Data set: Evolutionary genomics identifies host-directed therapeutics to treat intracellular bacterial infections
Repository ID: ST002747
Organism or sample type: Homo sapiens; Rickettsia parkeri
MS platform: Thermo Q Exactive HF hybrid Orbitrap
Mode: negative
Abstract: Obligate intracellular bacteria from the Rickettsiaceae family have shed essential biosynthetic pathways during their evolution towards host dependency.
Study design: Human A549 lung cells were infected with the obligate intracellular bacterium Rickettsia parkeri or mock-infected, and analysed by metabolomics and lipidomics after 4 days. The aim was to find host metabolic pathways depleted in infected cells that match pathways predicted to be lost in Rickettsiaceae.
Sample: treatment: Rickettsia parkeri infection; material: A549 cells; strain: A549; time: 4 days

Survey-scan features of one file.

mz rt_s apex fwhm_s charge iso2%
255.8220 22 3.3e6 1 - -
257.8189 22 3.2e6 1 - -
248.9601 24 2.3e6 2 - -
298.9428 25 7.0e7 3 1 4
435.9573 25 2.4e6 4 - -
325.1840 25 2.1e6 3 1 -
255.2327 25 4.1e6 3 1 -
373.0102 26 4.2e7 1 1 -
305.0228 26 2.8e7 1 1 -
391.2882 26 2.5e7 2 1 -
291.0073 26 2.3e7 1 1 -
358.9947 26 2.0e7 1 1 -
551.0320 26 1.1e7 2 - -
377.2725 26 9.6e6 2 1 -
276.9915 26 8.5e6 1 - -
223.0193 26 7.0e6 1 - -
508.9849 26 6.7e6 1 - -
426.9818 26 5.8e6 1 1 -
687.0074 26 5.4e6 2 - -
344.9789 26 5.2e6 1 - -
590.9886 26 5.1e6 1 - -
672.9922 26 3.3e6 1 - -
407.1914 26 2.0e6 2 - -
242.1758 28 3.6e6 3 1 -
293.1759 32 6.2e6 2 1 3
339.2651 37 1.8e7 3 1 3
402.2608 37 2.8e6 3 1 4
277.1807 41 8.3e6 3 - -
265.1478 42 1.0e7 3 1 4
297.1528 42 2.6e6 4 1 5
311.1686 50 6.4e6 5 1 2
325.1841 60 5.9e6 7 1 5
293.1790 60 2.7e6 4 1 -
271.2278 63 1.9e7 6 1 2
621.3049 64 3.8e6 3 1 7
526.2573 66 2.5e6 3 1 -
552.3307 67 2.5e6 3 1 -
547.2832 68 4.9e6 4 1 -
1029.6266 68 2.4e6 3 1 -
485.2824 68 4.2e8 3 1 6
569.3149 68 1.0e7 4 1 -
578.3156 68 3.2e6 4 - -
469.2482 68 2.7e6 3 - -
567.2859 68 2.6e6 4 1 -
470.2565 68 2.1e6 3 - -
608.3261 68 2.0e6 4 - -
971.5733 69 4.0e6 3 1 29
570.2608 69 2.4e6 4 1 -
297.2432 71 4.6e6 8 1 -
524.2783 71 3.1e6 3 1 -
339.1996 74 3.7e6 5 1 4
502.2578 74 2.6e6 3 1 7
500.2785 74 1.1e7 3 1 5
478.2575 76 2.4e6 3 - -
552.2737 81 6.3e6 3 1 7
528.2732 85 3.1e7 3 1 6
540.3310 88 3.7e6 3 1 7
554.3464 89 4.5e6 3 1 6
473.2824 90 5.4e6 4 1 -
554.3465 98 1.3e7 3 1 7
540.3310 98 1.1e7 3 1 5
502.2942 99 5.4e6 3 1 6
599.3207 99 1.5e7 4 1 7
580.3624 99 9.5e6 3 1 8
566.3466 99 7.5e6 3 1 7
299.2590 99 7.0e6 6 1 2
452.2783 100 7.4e6 3 1 4
524.2995 100 3.9e6 4 1 6
478.2939 102 7.9e6 3 1 5
301.2172 102 2.6e6 4 1 -
554.2891 105 2.4e6 3 1 6
390.2684 106 2.5e6 3 1 6
587.4064 107 5.9e6 3 1 7
573.3906 107 5.0e6 3 1 6
580.3623 108 2.7e6 6 1 7
566.3466 109 2.1e6 6 - -
485.3377 109 4.0e6 3 1 4
478.2938 111 6.5e6 5 1 6
293.1757 111 2.0e6 11 - -
227.2011 111 5.5e7 3 1 1
538.3515 112 3.8e6 3 1 7
524.3357 112 2.9e6 3 1 9
530.2889 113 1.3e7 3 1 5
594.3418 114 2.2e6 4 1 7
608.3574 114 2.8e6 4 1 -
277.2171 115 6.1e6 4 1 -
436.2832 115 5.5e7 3 1 4
540.3674 115 7.2e6 3 1 6
526.3516 115 5.7e6 3 1 6
506.2887 118 1.1e7 3 1 5
327.2328 118 3.2e7 3 1 3
438.2992 119 3.8e6 3 1 6
253.2171 124 1.5e7 9 1 2
462.2992 126 5.8e6 5 1 4
303.2328 132 4.8e7 3 1 2
241.2170 139 2.6e6 3 1 -
329.2486 146 2.2e6 3 1 3
568.3622 150 5.8e6 3 1 7
582.3780 150 7.4e6 3 1 7
279.2328 151 1.7e7 4 1 2
